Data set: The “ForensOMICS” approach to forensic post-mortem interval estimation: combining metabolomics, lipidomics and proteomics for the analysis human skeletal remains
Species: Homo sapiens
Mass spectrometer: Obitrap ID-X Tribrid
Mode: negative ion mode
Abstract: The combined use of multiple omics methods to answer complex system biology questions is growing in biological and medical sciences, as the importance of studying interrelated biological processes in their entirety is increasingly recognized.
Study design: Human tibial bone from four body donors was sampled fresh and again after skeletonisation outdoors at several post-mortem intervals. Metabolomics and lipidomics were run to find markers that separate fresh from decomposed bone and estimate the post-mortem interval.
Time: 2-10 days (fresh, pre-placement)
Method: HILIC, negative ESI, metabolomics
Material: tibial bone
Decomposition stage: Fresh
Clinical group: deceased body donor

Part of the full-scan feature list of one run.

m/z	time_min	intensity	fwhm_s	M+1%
677.581	9.29	6.1e4	5	-
1091.738	9.29	4.4e4	9	-
592.563	9.29	3.4e4	4	-
578.866	9.29	3.3e4	12	-
763.458	9.29	3.3e4	6	-
644.593	9.30	8.1e4	4	39
748.560	9.30	3.3e4	5	-
674.607	9.31	1.4e5	7	49
430.926	9.31	3.3e4	26	-
690.390	9.31	3.1e4	10	-
729.612	9.32	1.2e5	6	44
1043.730	9.32	5.8e4	12	-
784.610	9.32	4.7e4	5	-
944.679	9.32	4.7e4	9	-
700.606	9.32	4.4e4	6	-
826.579	9.32	3.9e4	6	67
1083.725	9.32	3.1e4	17	-
717.566	9.32	3.1e4	9	-
726.520	9.32	3.0e4	7	-
670.597	9.33	9.9e4	5	42
982.649	9.33	9.1e4	6	-
820.559	9.33	2.9e4	6	-
752.410	9.33	2.9e4	36	-
1170.761	9.34	3.0e4	5	-
713.413	9.35	8.8e4	70	-
1049.633	9.35	8.1e4	5	65
785.647	9.35	7.8e4	6	55
1043.616	9.35	5.7e4	6	81
618.579	9.35	4.8e4	3	-
837.648	9.35	4.7e4	5	83
862.661	9.35	3.5e4	5	-
975.629	9.36	1.1e5	5	47
903.630	9.36	7.5e4	5	69
835.645	9.36	7.1e4	5	-
703.597	9.36	7.1e4	5	56
1020.775	9.36	5.1e4	11	-
970.699	9.36	3.9e4	6	-
983.651	9.36	3.7e4	3	-
1034.733	9.36	3.5e4	4	-
772.374	9.36	3.4e4	28	-
883.598	9.36	3.1e4	11	80
612.387	9.36	2.9e4	9	-
1002.764	9.37	1.2e5	49	88
687.428	9.37	3.0e4	4	-
1018.758	9.38	1.4e5	21	-
943.677	9.38	5.6e4	10	-
716.617	9.38	3.8e4	5	-
803.589	9.38	3.8e4	13	-
841.631	9.38	3.7e4	8	-
1032.734	9.38	3.7e4	22	-
841.472	9.38	3.0e4	8	-
648.368	9.39	6.0e4	34	-
681.505	9.40	5.8e4	21	-
983.717	9.40	4.2e4	3	-
882.670	9.40	3.8e4	6	-
869.638	9.40	3.5e4	16	-
566.832	9.40	3.5e4	13	-
1075.759	9.41	3.4e4	20	-
1019.769	9.41	8.2e4	9	-
483.326	9.41	5.2e4	26	-
712.836	9.41	3.9e4	16	-
673.392	9.41	3.6e4	28	-
811.627	9.41	3.1e4	13	-
634.820	9.41	3.0e4	14	-
1010.785	9.42	3.4e4	2	-
980.724	9.43	7.1e4	39	-
830.669	9.43	5.0e4	5	-
875.684	9.43	4.1e4	5	-
520.908	9.44	1.0e5	30	-
650.865	9.44	7.1e4	23	-
1067.732	9.44	4.2e4	10	62
709.361	9.44	3.2e4	19	-
867.642	9.45	9.5e4	13	51
436.875	9.45	7.2e4	21	-
504.862	9.45	6.9e4	17	-
588.895	9.45	5.5e4	15	-
979.721	9.46	9.3e4	16	-
368.888	9.46	9.1e4	29	-
572.849	9.46	6.3e4	16	-
510.879	9.46	5.4e4	16	-
718.853	9.46	4.7e4	17	-
439.282	9.46	4.6e4	17	-
1045.785	9.46	4.5e4	14	-
656.882	9.46	3.2e4	19	-
498.845	9.46	3.0e4	18	-
1026.765	9.47	8.9e4	33	-
374.905	9.47	7.1e4	23	-
442.892	9.47	7.1e4	14	-
644.848	9.47	6.7e4	27	-
1010.773	9.47	3.9e4	9	-
370.159	9.47	3.3e4	12	-
819.669	9.47	3.0e4	3	-
582.878	9.48	1.2e5	31	-
877.551	9.48	7.1e4	19	-
370.885	9.48	3.5e4	22	-
646.853	9.48	3.2e4	19	-
377.242	9.48	3.2e4	3	-
637.322	9.49	3.1e4	19	-
740.638	9.50	6.6e4	5	56
778.615	9.50	6.3e4	5	-
